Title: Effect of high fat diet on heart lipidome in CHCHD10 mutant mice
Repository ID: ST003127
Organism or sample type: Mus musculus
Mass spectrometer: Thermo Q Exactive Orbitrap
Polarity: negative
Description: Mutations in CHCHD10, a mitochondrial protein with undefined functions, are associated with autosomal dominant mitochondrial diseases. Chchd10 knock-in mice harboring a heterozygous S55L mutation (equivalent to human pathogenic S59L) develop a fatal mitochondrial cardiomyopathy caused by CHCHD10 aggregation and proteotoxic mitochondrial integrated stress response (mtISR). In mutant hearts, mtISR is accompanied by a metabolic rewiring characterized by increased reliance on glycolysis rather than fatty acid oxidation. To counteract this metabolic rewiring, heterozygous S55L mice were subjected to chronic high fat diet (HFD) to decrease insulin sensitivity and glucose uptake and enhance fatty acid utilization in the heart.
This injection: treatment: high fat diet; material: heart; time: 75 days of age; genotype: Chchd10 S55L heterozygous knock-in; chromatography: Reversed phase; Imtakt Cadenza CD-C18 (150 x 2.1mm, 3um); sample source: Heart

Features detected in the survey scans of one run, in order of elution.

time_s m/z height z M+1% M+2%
1646 637.838 3.3e4 - - -
1648 400.910 1.4e5 - - -
1648 688.835 1.2e5 - - -
1648 756.822 1.1e5 - - -
1648 620.847 1.1e5 - - -
1648 552.859 1.0e5 - - -
1648 332.923 1.0e5 - - -
1648 378.919 8.2e4 - - -
1648 689.852 8.1e4 - - -
1648 892.799 7.4e4 - - -
1648 960.787 6.6e4 1 67 -
1648 396.892 6.5e4 - - -
1648 834.849 5.5e4 - - -
1648 310.932 5.3e4 - - -
1648 934.789 5.2e4 - - -
1648 549.865 4.8e4 - - -
1648 600.855 4.5e4 - - -
1648 264.935 4.3e4 - - -
1648 606.871 4.3e4 - - -
1648 484.872 4.2e4 - - -
1648 760.847 3.5e4 - - -
1648 742.849 3.2e4 - - -
1649 630.888 6.6e4 - - -
1649 624.870 6.6e4 - - -
1649 866.801 6.1e4 - - -
1649 698.874 6.1e4 - - -
1649 798.812 5.9e4 - - -
1649 692.857 5.7e4 - - -
1649 882.779 4.8e4 1 46 -
1649 766.861 4.7e4 - - -
1649 746.805 4.1e4 1 42 -
1649 950.765 4.0e4 1 46 -
1649 708.832 3.2e4 - - -
1650 730.835 5.7e4 - - -
1650 556.882 5.4e4 - - -
1650 458.880 5.3e4 - - -
1650 662.843 4.8e4 - - -
1650 390.892 4.3e4 - - -
1650 814.790 3.9e4 - - -
1650 542.843 3.9e4 - - -
